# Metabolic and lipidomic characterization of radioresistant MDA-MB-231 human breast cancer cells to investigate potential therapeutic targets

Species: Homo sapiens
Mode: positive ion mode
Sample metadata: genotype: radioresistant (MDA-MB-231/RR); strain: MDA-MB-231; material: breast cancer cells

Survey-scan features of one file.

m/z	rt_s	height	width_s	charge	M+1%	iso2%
1032.4	1	1.8e4	1	-	-	-
1033.5	1	2.2e4	1	-	-	-
766.6	1	1.7e4	1	-	-	-
593.4	1	2.1e4	1	-	-	-
763.7	1	1.9e4	1	-	-	-
816.3	1	3.0e4	11	-	-	-
843.2	1	1.8e4	3	-	-	-
780.6	1	1.8e4	4	-	-	-
533.1	1	1.7e4	1	-	-	-
733.7	1	3.0e4	1	-	-	-
828.9	1	2.1e4	3	-	-	-
810.9	1	2.3e4	1	-	-	-
1000.3	1	1.8e4	1	-	-	-
793.1	1	1.8e4	2	-	-	-
641.9	1	1.8e4	1	-	-	-
1054.9	1	1.6e4	4	-	-	-
747.3	2	2.2e4	3	-	-	-
1039.2	2	1.8e4	1	-	-	-
718.8	2	1.6e4	1	-	-	-
840.4	2	1.9e4	0	-	-	-
756.6	2	1.8e4	3	-	-	-
790.0	2	2.9e4	4	-	-	-
1104.0	2	2.2e4	2	-	-	-
533.1	2	1.7e4	2	-	-	-
800.0	2	3.5e4	3	-	-	-
1008.9	2	3.2e4	3	-	-	-
1070.2	2	2.2e4	6	-	-	-
504.7	2	2.2e4	1	-	-	-
480.7	2	2.2e4	4	1	47	-
1019.7	2	1.9e4	4	-	-	-
1057.8	2	1.8e4	1	1	73	-
794.6	2	1.8e4	2	-	-	-
677.1	2	1.6e4	4	-	-	-
705.0	2	2.1e4	1	-	-	-
778.4	2	2.1e4	5	-	-	-
509.0	2	1.9e4	1	-	-	-
898.0	2	1.8e4	3	-	-	-
687.8	2	1.8e4	2	1	68	-
793.3	2	2.4e4	3	-	-	-
826.1	2	2.1e4	1	-	-	-
671.4	2	2.0e4	6	-	-	-
676.9	2	1.7e4	3	-	-	-
631.0	2	1.6e4	5	-	-	-
1170.5	2	1.6e4	1	-	-	-
748.5	2	2.5e4	8	-	-	-
1033.3	2	1.9e4	2	-	-	-
1054.6	2	1.8e4	1	-	-	-
921.3	2	1.7e4	2	-	-	-
1158.0	2	1.8e4	1	-	-	-
814.0	2	1.7e4	2	-	-	-
684.6	2	1.6e4	1	-	-	-
1070.5	2	1.6e4	1	-	-	-
610.7	2	3.3e4	2	-	-	-
759.3	2	2.9e4	1	-	-	-
563.0	2	2.8e4	2	-	-	-
1058.7	2	2.0e4	1	-	-	-
836.5	2	1.8e4	2	-	-	-
596.5	3	1.9e4	3	-	-	-
1026.2	3	1.9e4	3	-	-	-
986.7	3	1.8e4	2	-	-	-
831.2	3	1.8e4	4	-	-	-
757.7	3	1.8e4	2	-	-	-
706.8	3	2.1e4	2	-	-	-
575.9	3	2.1e4	7	-	-	-
702.8	3	1.8e4	3	-	-	-
614.1	3	1.7e4	3	-	-	-
897.2	3	1.6e4	1	-	-	-
689.2	3	1.6e4	1	-	-	-
798.3	3	2.8e4	12	-	-	-
1169.2	3	2.4e4	3	1	52	-
1037.1	3	2.6e4	3	-	-	-
607.6	3	2.0e4	2	-	-	-
810.8	3	2.0e4	1	-	-	-
1028.3	3	1.7e4	4	-	-	-
835.6	3	1.7e4	1	-	-	-
564.4	3	2.6e4	5	-	-	-
592.1	3	2.3e4	4	-	-	-
752.1	3	2.2e4	1	-	-	-
744.5	3	2.2e4	3	-	-	-
750.3	3	1.9e4	4	-	-	-
812.1	3	1.8e4	0	-	-	-
1168.5	3	1.7e4	1	1	105	-
833.0	3	3.1e4	7	-	-	-
776.2	3	2.2e4	5	-	-	-
1007.4	3	1.9e4	2	-	-	-
615.0	3	1.9e4	4	1	64	-
766.4	3	2.0e4	4	-	-	-
793.7	3	1.8e4	1	-	-	-
641.4	3	1.7e4	2	-	-	-
485.0	3	1.7e4	7	-	-	-
670.4	3	1.7e4	4	-	-	-
578.1	3	2.8e4	7	-	-	-
816.0	3	2.4e4	7	-	-	-
792.3	3	2.2e4	11	-	-	-
686.1	3	1.8e4	5	-	-	-
731.5	3	1.8e4	4	-	-	-
849.4	3	1.8e4	1	-	-	-
686.8	3	1.8e4	7	-	-	-
772.7	4	2.4e4	3	-	-	-
1039.6	4	2.2e4	2	1	77	-
828.0	4	2.1e4	13	-	-	-
676.3	4	2.0e4	3	-	-	-
837.3	4	1.7e4	1	-	-	-
1086.2	4	1.7e4	3	-	-	-
822.2	4	2.1e4	1	-	-	-
749.1	4	2.0e4	2	-	-	-
623.0	4	1.9e4	4	-	-	-
628.0	4	1.8e4	6	-	-	-
943.9	4	1.8e4	1	-	-	-
575.5	4	1.7e4	3	-	-	-
704.8	4	2.1e4	2	-	-	-
612.8	4	1.9e4	1	-	-	-
777.2	4	1.8e4	4	-	-	-
769.0	4	1.7e4	1	-	-	-
1056.6	4	1.6e4	3	-	-	-
898.2	4	1.6e4	2	-	-	-
734.4	4	3.1e4	3	-	-	-
706.4	4	2.1e4	5	-	-	-
838.5	4	2.1e4	1	-	-	-
1033.1	4	1.8e4	4	-	-	-
607.0	4	1.8e4	2	-	-	-
596.8	4	1.7e4	3	-	-	-
648.4	4	1.6e4	1	-	-	-
684.0	4	2.9e4	4	-	-	-
626.7	4	2.7e4	7	-	-	-
595.7	4	2.0e4	4	-	-	-
707.7	4	1.9e4	1	-	-	-
827.6	4	1.9e4	1	-	-	-
805.5	4	1.9e4	1	-	-	-
687.2	4	1.8e4	5	-	-	-
701.0	4	1.8e4	1	-	-	-
1025.9	4	1.8e4	4	-	-	-
1008.7	4	3.1e4	2	-	-	-
704.5	4	2.9e4	6	-	-	-
719.4	4	2.2e4	2	-	-	-
793.4	4	1.9e4	2	-	-	-
749.5	4	1.8e4	7	-	-	-
707.5	4	1.8e4	4	-	-	-
538.3	4	1.6e4	1	-	-	-
808.5	5	3.5e4	4	1	61	-
576.8	5	3.4e4	5	-	-	-
564.9	5	2.5e4	2	-	-	-
773.3	5	2.2e4	4	-	-	-
607.7	5	2.1e4	3	-	-	-
795.6	5	2.1e4	6	-	-	-
794.3	5	2.0e4	4	-	-	-
784.0	5	1.9e4	1	-	-	-
1038.9	5	1.8e4	1	-	-	-
777.4	5	1.7e4	6	-	-	-
678.1	5	1.7e4	1	-	-	-
815.8	5	2.4e4	5	-	-	-
1019.5	5	2.2e4	3	-	-	-
744.4	5	2.2e4	6	-	-	-
805.0	5	2.1e4	2	-	-	-
639.4	5	1.9e4	1	-	-	-
563.9	5	1.8e4	2	-	-	-
767.4	5	1.8e4	4	-	-	-
1030.4	5	1.7e4	1	-	-	-
876.3	5	1.6e4	1	-	-	-
585.3	5	2.9e4	2	-	-	-
706.5	5	2.5e4	4	-	-	-
531.8	5	2.3e4	4	-	-	-
769.5	5	1.9e4	6	-	-	-
823.4	5	1.8e4	4	-	-	-
921.2	5	1.8e4	1	-	-	-
1080.7	5	1.7e4	2	-	-	-
1038.5	5	1.7e4	9	-	-	-
565.3	5	1.6e4	2	-	-	-
895.7	5	3.4e4	1	1	71	-
985.8	5	2.7e4	1	-	-	-
799.0	5	2.6e4	1	-	-	-
1072.1	5	2.1e4	3	-	-	-
835.4	5	1.9e4	5	1	85	-
1041.6	5	1.8e4	5	-	-	-
606.7	5	1.7e4	2	-	-	-
704.4	5	2.4e4	6	1	55	-
1034.2	5	2.1e4	4	-	-	-
622.6	5	1.7e4	6	-	-	-
591.0	5	1.7e4	3	-	-	-
844.3	5	1.6e4	1	-	-	-
613.0	5	1.9e4	4	-	-	-
1038.3	5	1.9e4	5	1	85	-
763.0	5	1.8e4	1	-	-	-
640.2	5	1.7e4	6	-	-	-
623.3	5	2.5e4	1	-	-	-
795.9	5	2.4e4	5	-	-	-
730.5	5	2.4e4	4	-	-	-
775.5	5	2.1e4	7	-	-	-
797.0	5	2.1e4	3	-	-	-
809.9	5	2.1e4	3	-	-	-
1055.8	5	2.0e4	1	1	73	-
1069.8	5	1.9e4	1	-	-	-
750.4	5	1.8e4	3	-	-	-
756.7	5	1.8e4	1	-	-	-
676.0	5	1.8e4	3	-	-	-
636.6	5	1.7e4	2	-	-	-
903.6	5	1.6e4	3	-	-	-
768.4	5	2.9e4	3	-	-	-
783.7	5	2.8e4	8	-	-	-
611.6	5	2.6e4	8	-	-	-
